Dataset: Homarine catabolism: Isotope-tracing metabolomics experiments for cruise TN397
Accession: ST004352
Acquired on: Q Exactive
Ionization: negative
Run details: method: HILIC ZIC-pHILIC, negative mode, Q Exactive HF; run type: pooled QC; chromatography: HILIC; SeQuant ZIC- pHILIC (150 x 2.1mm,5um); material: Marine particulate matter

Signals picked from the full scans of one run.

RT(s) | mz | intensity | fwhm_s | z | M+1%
1256 | 76.0029 | 7.1e4 | 10 | - | -
1256 | 190.0730 | 5.8e4 | 6 | - | -
1256 | 202.0732 | 4.9e4 | 14 | - | -
1256 | 104.0244 | 4.8e4 | 17 | - | -
1256 | 173.0827 | 4.4e4 | 19 | - | -
1257 | 61.0025 | 2.0e5 | 7 | - | -
1257 | 173.0463 | 4.4e4 | 5 | - | -
1257 | 263.9120 | 4.3e4 | 15 | - | -
1258 | 164.9388 | 4.1e4 | 35 | - | -
1260 | 151.0393 | 4.0e4 | 62 | - | -
1262 | 87.0441 | 3.0e5 | 55 | - | -
1264 | 137.9397 | 1.2e5 | 18 | - | -
1265 | 136.0508 | 4.5e5 | 5 | - | -
1265 | 145.0512 | 4.3e5 | 6 | - | -
1265 | 122.0350 | 4.1e5 | 6 | - | -
1265 | 76.9869 | 3.7e5 | 5 | - | -
1265 | 66.0086 | 3.7e5 | 5 | - | -
1265 | 134.0351 | 3.5e5 | 6 | - | -
1265 | 148.0509 | 3.3e5 | 6 | - | -
1265 | 110.0350 | 3.1e5 | 6 | - | -
1265 | 163.0619 | 3.0e5 | 6 | - | -
1265 | 131.0355 | 3.0e5 | 6 | - | -
1265 | 105.0448 | 3.0e5 | 6 | - | -
1265 | 107.0241 | 2.7e5 | 25 | - | -
1265 | 120.0558 | 2.6e5 | 7 | - | -
1265 | 118.0401 | 2.4e5 | 6 | - | -
1265 | 108.0193 | 2.4e5 | 24 | - | -
1265 | 107.0434 | 2.3e5 | 7 | - | -
1265 | 124.0507 | 2.3e5 | 30 | - | -
1265 | 133.0511 | 2.1e5 | 6 | - | -
1265 | 159.0669 | 1.8e5 | 7 | - | -
1265 | 121.0398 | 1.8e5 | 6 | - | -
1265 | 125.0347 | 1.5e5 | 21 | - | -
1265 | 69.0083 | 1.5e5 | 14 | - | -
1265 | 138.0665 | 1.1e5 | 26 | - | -
1265 | 94.0036 | 1.0e5 | 6 | - | -
1265 | 76.0029 | 1.0e5 | 5 | - | -
1265 | 152.0458 | 9.5e4 | 9 | - | -
1265 | 139.0505 | 9.4e4 | 16 | - | -
1265 | 177.0777 | 9.2e4 | 26 | - | -
1265 | 140.0457 | 8.6e4 | 16 | - | -
1265 | 61.0087 | 8.2e4 | 23 | - | -
1265 | 120.0193 | 7.9e4 | 39 | - | -
1265 | 144.0559 | 7.3e4 | 19 | - | -
1265 | 84.0273 | 5.9e4 | 14 | - | -
1265 | 198.0783 | 5.9e4 | 25 | - | -
1265 | 126.0300 | 5.8e4 | 6 | - | -
1265 | 135.0303 | 4.9e4 | 45 | - | -
1265 | 93.0196 | 4.4e4 | 13 | - | -
1265 | 151.0506 | 4.2e4 | 58 | - | -
1265 | 193.0729 | 4.1e4 | 26 | - | -
1265 | 115.0504 | 4.1e4 | 14 | - | -
1266 | 214.0813 | 1.2e5 | 18 | - | -
1270 | 150.0665 | 1.7e5 | 21 | - | -
1271 | 131.0355 | 2.5e5 | 20 | - | -
1271 | 190.0731 | 4.6e4 | 35 | - | -
1272 | 134.0715 | 6.0e4 | 21 | - | -
1272 | 116.0344 | 4.5e4 | 37 | - | -
1272 | 212.2359 | 4.2e4 | 11 | - | -
1273 | 213.0739 | 9.7e4 | 5 | - | -
1273 | 108.0557 | 6.2e4 | 72 | - | -
1274 | 149.0461 | 1.1e5 | 21 | - | -
1274 | 216.0890 | 5.0e4 | 17 | - | -
1274 | 112.0143 | 4.6e4 | 18 | - | -
1275 | 122.0349 | 2.9e5 | 8 | - | -
1275 | 118.0401 | 1.7e5 | 8 | - | -
1275 | 109.9410 | 5.3e4 | 121 | - | -
1275 | 134.9810 | 1.7e5 | 119 | - | -
1275 | 133.0510 | 1.6e5 | 20 | - | -
1275 | 146.0352 | 9.6e4 | 9 | - | -
1275 | 89.0134 | 9.5e4 | 5 | - | -
1275 | 189.0778 | 9.4e4 | 9 | - | -
1275 | 178.0616 | 4.7e4 | 18 | - | -
1280 | 132.0194 | 5.3e4 | 20 | - | -
1281 | 163.0619 | 2.0e5 | 21 | - | -
1281 | 214.0814 | 7.3e4 | 5 | - | -
1281 | 160.0622 | 4.1e4 | 17 | - | -
1282 | 132.0559 | 4.4e5 | 21 | 1 | 8
1282 | 122.0350 | 3.8e5 | 9 | - | -
1282 | 148.0509 | 2.8e5 | 20 | - | -
1282 | 118.0401 | 2.0e5 | 11 | - | -
1282 | 93.0083 | 1.8e5 | 21 | - | -
1282 | 171.0670 | 1.3e5 | 9 | - | -
1282 | 172.0623 | 8.4e4 | 10 | - | -
1282 | 135.0555 | 6.6e4 | 10 | - | -
1282 | 119.0605 | 4.2e4 | 5 | - | -
1282 | 165.0776 | 4.0e4 | 24 | - | -
1283 | 121.0510 | 1.9e5 | 19 | - | -
1283 | 76.9869 | 1.6e5 | 7 | - | -
1283 | 116.0245 | 1.2e5 | 8 | - | -
1283 | 173.0463 | 6.6e4 | 8 | - | -
1284 | 61.0088 | 9.0e4 | 21 | - | -
1285 | 61.9982 | 8.5e4 | 29 | - | -
1286 | 68.0243 | 4.4e4 | 12 | - | -
1286 | 205.0729 | 4.2e4 | 18 | - | -
1289 | 172.0069 | 4.1e4 | 32 | - | -
1290 | 61.0270 | 7.5e4 | 7 | - | -
1291 | 61.0101 | 8.3e4 | 9 | - | -
1293 | 122.0350 | 2.2e5 | 7 | - | -
1297 | 145.0512 | 3.1e5 | 6 | - | -
1297 | 122.0350 | 3.1e5 | 6 | - | -
1297 | 90.0087 | 2.6e5 | 4 | - | -
1297 | 130.0402 | 2.5e5 | 4 | - | -
1297 | 121.0398 | 1.6e5 | 7 | - | -
1297 | 116.0244 | 1.4e5 | 4 | - | -
1297 | 147.0668 | 1.3e5 | 4 | - | -
1297 | 119.0241 | 1.2e5 | 5 | - | -
1297 | 160.0510 | 9.6e4 | 4 | - | -
1297 | 173.0463 | 6.7e4 | 5 | - | -
1297 | 150.0302 | 6.5e4 | 15 | - | -
1297 | 134.0715 | 5.4e4 | 21 | - | -
1297 | 173.0827 | 5.1e4 | 14 | - | -
1297 | 174.0667 | 5.1e4 | 6 | - | -
1297 | 184.0624 | 4.9e4 | 27 | - | -
1297 | 178.0617 | 4.6e4 | 12 | - | -
1297 | 84.0273 | 4.3e4 | 31 | - | -
1297 | 135.0304 | 4.3e4 | 13 | - | -
1297 | 198.0782 | 4.1e4 | 7 | - | -
1297 | 161.0825 | 4.0e4 | 9 | - | -
1298 | 104.0243 | 5.5e4 | 7 | - | -
1301 | 272.9246 | 4.7e4 | 47 | - | -
1303 | 61.0271 | 8.2e4 | 21 | - | -
1303 | 107.0372 | 4.6e4 | 11 | - | -
1304 | 61.0172 | 4.4e5 | 4 | - | -
1306 | 96.9590 | 3.5e5 | 8 | - | -
1309 | 61.0011 | 3.5e5 | 7 | - | -
1309 | 61.0046 | 4.8e4 | 7 | - | -
1309 | 256.9467 | 4.7e4 | 65 | - | -
1310 | 61.0088 | 9.8e4 | 22 | - | -
1314 | 117.0183 | 8.1e4 | 31 | - | -
1315 | 92.9589 | 4.0e4 | 21 | - | -
1318 | 134.9810 | 1.7e5 | 35 | - | -
1319 | 122.0349 | 2.9e5 | 7 | - | -
1323 | 143.0706 | 4.2e4 | 27 | - | -
1327 | 122.0350 | 4.7e5 | 7 | - | -
1327 | 136.0508 | 4.5e5 | 7 | - | -
1327 | 66.0085 | 4.4e5 | 5 | - | -
1327 | 61.0015 | 3.0e5 | 5 | - | -
1327 | 110.0350 | 2.8e5 | 5 | - | -
1327 | 76.9869 | 2.4e5 | 6 | - | -
1327 | 108.0193 | 2.3e5 | 5 | - | -
1327 | 65.9974 | 2.1e5 | 5 | - | -
1327 | 69.0083 | 1.8e5 | 6 | - | -
1327 | 157.0512 | 1.8e5 | 7 | - | -
1327 | 67.0290 | 1.7e5 | 6 | - | -
1327 | 138.0665 | 1.5e5 | 6 | - | -
1327 | 76.0029 | 1.4e5 | 5 | - | -
1327 | 134.0715 | 9.2e4 | 6 | - | -
1327 | 94.0036 | 8.2e4 | 6 | - | -
1327 | 104.0244 | 8.0e4 | 38 | - | -
1327 | 137.0460 | 7.3e4 | 12 | - | -
1327 | 93.0195 | 5.6e4 | 8 | - | -
1327 | 108.0386 | 5.1e4 | 11 | - | -
1327 | 133.0592 | 4.8e4 | 5 | - | -
1328 | 214.0807 | 1.1e5 | 27 | - | -
1328 | 210.0594 | 1.1e5 | 20 | - | -
1328 | 179.0569 | 5.4e4 | 4 | - | -
1328 | 164.9388 | 4.5e4 | 32 | - | -
1328 | 116.0788 | 4.0e4 | 15 | - | -
1329 | 115.0503 | 4.6e4 | 34 | - | -
1330 | 61.0086 | 1.9e5 | 7 | - | -
1332 | 61.1154 | 2.1e5 | 38 | - | -
1333 | 61.0369 | 6.5e4 | 35 | - | -
1333 | 61.0175 | 4.1e5 | 5 | - | -
1333 | 215.0096 | 5.3e4 | 9 | - | -
1333 | 158.0158 | 4.9e4 | 23 | - | -
1334 | 131.0355 | 4.8e5 | 9 | - | -
1334 | 134.0351 | 4.7e5 | 9 | - | -
1334 | 163.0619 | 4.5e5 | 9 | - | -
1334 | 121.0510 | 3.9e5 | 9 | - | -
1334 | 107.0241 | 3.9e5 | 9 | - | -
1334 | 93.0083 | 3.8e5 | 9 | - | -
1334 | 133.0511 | 3.6e5 | 9 | - | -
1334 | 110.0350 | 3.6e5 | 11 | - | -
1334 | 118.0401 | 3.6e5 | 9 | - | -
1334 | 130.0402 | 3.5e5 | 9 | - | -
1334 | 121.0398 | 3.4e5 | 9 | - | -
1334 | 150.0666 | 3.1e5 | 9 | - | -
1334 | 159.0670 | 2.8e5 | 9 | - | -
1334 | 157.0513 | 2.6e5 | 10 | - | -
1334 | 175.0620 | 2.6e5 | 10 | - | -
1334 | 125.0347 | 2.4e5 | 9 | - | -
1334 | 162.0667 | 2.2e5 | 9 | - | -
1334 | 171.0670 | 2.1e5 | 10 | - | -
1334 | 119.0242 | 2.1e5 | 6 | - | -
1334 | 137.0348 | 1.9e5 | 10 | - | -
1334 | 116.0245 | 1.8e5 | 9 | - | -
1334 | 89.0134 | 1.6e5 | 9 | - | -
1334 | 147.0669 | 1.6e5 | 10 | - | -
1334 | 161.0463 | 1.6e5 | 12 | - | -
1334 | 160.0510 | 1.5e5 | 14 | - | -
1334 | 189.0778 | 1.5e5 | 10 | - | -
1334 | 133.0399 | 1.5e5 | 16 | - | -
1334 | 113.0347 | 1.5e5 | 10 | - | -
1334 | 187.0622 | 1.4e5 | 6 | - | -
1334 | 146.0352 | 1.4e5 | 6 | - | -
1334 | 164.0459 | 1.4e5 | 14 | - | -
1334 | 186.0780 | 1.3e5 | 5 | - | -
1334 | 139.0505 | 1.3e5 | 9 | - | -
1334 | 144.0560 | 1.3e5 | 12 | - | -
1334 | 138.0301 | 1.2e5 | 7 | - | -
1334 | 120.0193 | 1.2e5 | 4 | - | -
1334 | 173.0463 | 1.2e5 | 11 | - | -
1334 | 117.0184 | 1.1e5 | 64 | - | -
1334 | 172.0623 | 1.1e5 | 19 | - | -
1334 | 135.0304 | 1.0e5 | 9 | - | -
1334 | 198.0783 | 1.0e5 | 5 | - | -
1334 | 190.0731 | 9.4e4 | 9 | - | -
1334 | 193.0728 | 9.4e4 | 12 | - | -
1334 | 174.0667 | 8.3e4 | 14 | - | -
1334 | 201.0779 | 8.0e4 | 11 | - | -
1334 | 178.0617 | 7.8e4 | 15 | - | -
1334 | 158.0465 | 7.7e4 | 11 | - | -
1334 | 205.0731 | 7.6e4 | 9 | - | -
1334 | 188.0575 | 7.4e4 | 18 | - | -
1334 | 173.0827 | 7.4e4 | 9 | - | -
1334 | 184.0625 | 7.2e4 | 16 | - | -
1334 | 119.0606 | 7.0e4 | 17 | - | -
1334 | 191.0934 | 6.6e4 | 7 | - | -
1334 | 169.0514 | 6.5e4 | 7 | - | -
1334 | 142.0402 | 5.9e4 | 14 | - | -
1334 | 164.0823 | 5.8e4 | 9 | - | -
1334 | 92.0325 | 5.6e4 | 16 | - | -
1334 | 161.0827 | 5.6e4 | 11 | - | -
1334 | 149.0349 | 5.2e4 | 13 | - | -
1334 | 162.0778 | 5.1e4 | 9 | - | -
1334 | 160.0622 | 4.7e4 | 18 | - | -
1334 | 162.0303 | 4.6e4 | 10 | - | -
1334 | 94.0401 | 4.5e4 | 11 | - | -
1334 | 211.9120 | 4.3e4 | 34 | - | -
1335 | 126.0300 | 6.8e4 | 25 | - | -
1335 | 205.1596 | 4.5e4 | 18 | - | -
1335 | 99.0077 | 4.0e4 | 16 | - | -
1336 | 96.9764 | 6.8e4 | 12 | - | -
1337 | 149.0461 | 2.3e5 | 9 | - | -
1337 | 146.0716 | 1.1e5 | 23 | - | -
1337 | 177.0777 | 1.1e5 | 16 | - | -
1337 | 166.0616 | 9.5e4 | 10 | - | -
1337 | 61.0271 | 9.1e4 | 33 | - | -
1337 | 127.0504 | 8.4e4 | 28 | - | -
1337 | 179.0569 | 5.4e4 | 25 | - | -
1337 | 115.0139 | 4.8e4 | 30 | - | -
1338 | 66.0085 | 2.8e5 | 4 | - | -
1338 | 73.0284 | 2.5e5 | 368 | - | -
1338 | 76.9869 | 2.0e5 | 4 | - | -
1338 | 84.0192 | 1.3e5 | 7 | - | -
1338 | 61.0359 | 1.0e5 | 28 | - | -
1338 | 151.0617 | 5.1e4 | 39 | - | -
1339 | 61.0015 | 2.9e5 | 10 | - | -
1340 | 61.0088 | 1.3e5 | 11 | - | -
1341 | 82.9599 | 5.1e4 | 25 | - | -
1342 | 115.0755 | 4.2e5 | 54 | - | -
1344 | 137.9398 | 1.0e5 | 44 | - | -
1344 | 205.1596 | 4.1e4 | 21 | - | -
1344 | 115.0292 | 4.0e4 | 12 | - | -
1344 | 256.9469 | 4.0e4 | 21 | - | -
1345 | 66.0085 | 3.8e5 | 6 | - | -
1346 | 90.0087 | 3.0e5 | 7 | - | -
1346 | 131.0355 | 2.8e5 | 11 | - | -
1346 | 133.0510 | 1.6e5 | 11 | - | -
1346 | 147.0669 | 1.5e5 | 15 | - | -
1346 | 96.0557 | 1.2e5 | 16 | - | -
1346 | 89.0134 | 1.1e5 | 11 | - | -
1346 | 198.0782 | 6.5e4 | 13 | - | -
1346 | 193.0729 | 5.9e4 | 6 | - | -
1346 | 158.0353 | 4.3e4 | 11 | - | -
1347 | 149.0462 | 1.4e5 | 11 | - | -
1347 | 142.0403 | 4.9e4 | 6 | - | -
1348 | 158.0465 | 4.5e4 | 13 | - | -
1349 | 61.0271 | 9.0e4 | 9 | - | -
1349 | 119.0605 | 4.4e4 | 6 | - | -
1350 | 61.0088 | 1.2e5 | 6 | - | -
1350 | 147.0304 | 6.5e4 | 7 | - | -
1350 | 102.0550 | 5.7e4 | 55 | - | -
1350 | 154.0615 | 5.3e4 | 12 | - | -
1350 | 216.0891 | 5.3e4 | 25 | - | -
1350 | 137.0460 | 4.8e4 | 12 | - | -
1350 | 205.0728 | 4.4e4 | 13 | - | -
1350 | 108.0386 | 4.4e4 | 7 | - | -
1352 | 159.0669 | 1.7e5 | 11 | - | -
1352 | 84.0192 | 1.3e5 | 7 | - | -
1352 | 108.0557 | 6.6e4 | 20 | - | -
1352 | 135.0304 | 6.5e4 | 14 | - | -
1352 | 201.0779 | 5.8e4 | 18 | - | -
1352 | 165.0776 | 5.1e4 | 24 | - | -
1352 | 173.0827 | 4.9e4 | 41 | - | -
1352 | 95.0604 | 4.9e4 | 30 | - | -
1352 | 176.0462 | 4.4e4 | 8 | - | -
1352 | 184.0624 | 4.1e4 | 17 | - | -
1353 | 122.0350 | 3.9e5 | 10 | - | -
1353 | 121.0510 | 2.3e5 | 11 | - | -
1353 | 125.0347 | 1.7e5 | 11 | - | -
1353 | 138.0665 | 1.1e5 | 9 | - | -
1354 | 76.9869 | 4.4e5 | 7 | - | -
1355 | 61.0025 | 1.2e5 | 8 | - | -
1359 | 61.0175 | 4.6e5 | 5 | - | -
1359 | 61.0088 | 1.2e5 | 32 | - | -
1359 | 213.0739 | 8.4e4 | 15 | - | -
1359 | 211.9122 | 5.3e4 | 15 | - | -
1361 | 166.9518 | 4.7e4 | 14 | - | -
1362 | 66.0086 | 3.6e5 | 4 | - | -
1362 | 113.0347 | 1.2e5 | 9 | - | -
1362 | 193.0728 | 4.2e4 | 22 | - | -
1369 | 61.0016 | 1.9e5 | 7 | - | -
1369 | 61.0270 | 7.6e4 | 20 | - | -
1371 | 61.0046 | 6.4e4 | 7 | - | -
1374 | 190.0731 | 5.1e4 | 6 | - | -
1375 | 99.0441 | 4.1e4 | 25 | - | -
1377 | 271.9009 | 4.3e4 | 25 | - | -
1380 | 61.0175 | 2.7e5 | 8 | - | -
1382 | 122.0350 | 3.1e5 | 7 | - | -
1382 | 162.0303 | 4.7e4 | 16 | - | -
1384 | 214.0815 | 8.5e4 | 18 | - | -
1384 | 174.9406 | 4.7e4 | 36 | - | -
1386 | 61.0099 | 1.1e5 | 11 | - | -
1387 | 207.9531 | 5.4e4 | 34 | - | -
1389 | 201.0780 | 4.3e4 | 8 | - | -
1389 | 176.0461 | 4.2e4 | 8 | - | -
1389 | 76.9869 | 3.9e5 | 5 | - | -
1389 | 122.0350 | 3.5e5 | 13 | - | -
1389 | 61.0360 | 8.8e4 | 39 | - | -
1391 | 61.0036 | 8.2e4 | 12 | - | -
1392 | 61.0272 | 8.0e4 | 38 | - | -
1394 | 211.9124 | 5.5e4 | 7 | - | -
1395 | 61.9962 | 3.9e5 | 6 | - | -
1402 | 129.0912 | 1.5e5 | 86 | - | -
1402 | 214.0812 | 7.5e4 | 9 | - | -
1403 | 272.9247 | 4.5e4 | 11 | - | -
1403 | 250.9224 | 4.3e4 | 16 | - | -
1404 | 122.0350 | 4.3e5 | 8 | - | -
1404 | 190.9184 | 4.3e4 | 24 | - | -
1404 | 120.9715 | 4.3e4 | 28 | - | -
1406 | 107.0241 | 3.9e5 | 14 | - | -
1406 | 149.0542 | 4.3e4 | 14 | - | -
1409 | 117.9278 | 4.1e4 | 24 | - | -
1410 | 198.0784 | 4.0e4 | 10 | - | -
1416 | 61.9982 | 8.8e4 | 21 | - | -
1416 | 142.0403 | 4.2e4 | 12 | - | -
1416 | 157.0115 | 6.0e4 | 36 | - | -
1416 | 173.0827 | 5.3e4 | 26 | - | -
1416 | 93.0197 | 5.0e4 | 6 | - | -
1417 | 138.0301 | 1.6e5 | 19 | - | -
1417 | 110.0237 | 1.2e5 | 16 | - | -
1417 | 108.0445 | 4.9e4 | 22 | - | -
1418 | 119.0354 | 4.9e4 | 9 | - | -
1419 | 81.0447 | 3.5e5 | 21 | - | -
1419 | 149.0461 | 2.1e5 | 19 | - | -
1419 | 93.0448 | 5.5e4 | 7 | - | -
1420 | 61.0011 | 4.1e5 | 29 | - | -
1420 | 96.9764 | 6.6e4 | 16 | - | -
1421 | 61.0088 | 1.2e5 | 18 | - | -
1421 | 61.0365 | 9.6e4 | 16 | - | -
1421 | 94.0399 | 5.4e4 | 19 | - | -
1421 | 172.0623 | 5.4e4 | 51 | - | -
1421 | 147.0556 | 5.1e4 | 14 | - | -
1422 | 117.0200 | 4.7e4 | 19 | - | -
1422 | 138.9136 | 4.6e4 | 42 | - | -
1422 | 111.9881 | 4.4e4 | 13 | - | -
1422 | 113.0234 | 4.2e4 | 7 | - | -
1423 | 200.0575 | 4.9e4 | 23 | - | -
1425 | 108.0193 | 4.6e5 | 21 | - | -
1425 | 100.0030 | 1.6e5 | 29 | - | -
1426 | 61.0090 | 1.3e5 | 7 | - | -
1426 | 68.0243 | 5.5e4 | 19 | - | -
1427 | 118.0038 | 4.6e4 | 17 | - | -
1428 | 61.0041 | 9.7e4 | 25 | - | -
1428 | 83.0321 | 4.5e4 | 28 | - | -
1429 | 145.0512 | 4.1e5 | 94 | - | -
1429 | 190.9183 | 4.3e4 | 18 | - | -
1429 | 110.0369 | 4.1e4 | 52 | - | -
1430 | 214.0816 | 7.3e4 | 14 | - | -
1431 | 102.0186 | 1.1e5 | 19 | - | -
1432 | 80.0243 | 5.9e4 | 31 | - | -
1432 | 172.0512 | 5.4e4 | 7 | - | -
1432 | 165.0299 | 4.7e4 | 5 | - | -
1432 | 119.0353 | 4.3e4 | 8 | - | -
1434 | 61.0270 | 8.4e4 | 33 | - | -
1434 | 140.0345 | 4.6e4 | 24 | - | -
1434 | 184.0624 | 4.5e4 | 14 | - | -
1434 | 198.0783 | 4.5e4 | 13 | - | -
1434 | 83.0002 | 4.4e4 | 10 | - | -
1436 | 117.0199 | 8.9e4 | 22 | - | -
1437 | 207.9531 | 6.5e4 | 41 | - | -
1437 | 271.9007 | 4.9e4 | 10 | - | -
1437 | 100.9982 | 4.9e4 | 18 | - | -
1437 | 109.0146 | 4.7e4 | 17 | - | -
1438 | 120.0558 | 3.5e5 | 96 | - | -
1438 | 94.0399 | 6.6e4 | 28 | - | -
1438 | 125.0711 | 6.3e4 | 39 | - | -
1438 | 181.0726 | 5.8e4 | 34 | - | -
1438 | 115.0292 | 4.8e4 | 59 | - | -
1438 | 152.0346 | 4.4e4 | 15 | - | -
1438 | 178.0729 | 4.0e4 | 17 | - | -
1439 | 94.0288 | 3.4e5 | 80 | - | -
1439 | 67.0289 | 2.1e5 | 70 | - | -
1439 | 133.0511 | 2.0e5 | 86 | - | -
1439 | 100.0394 | 2.0e5 | 35 | - | -
1439 | 97.0033 | 1.7e5 | 73 | - | -
1439 | 112.0030 | 1.6e5 | 71 | - | -
1439 | 185.0464 | 6.9e4 | 8 | - | -
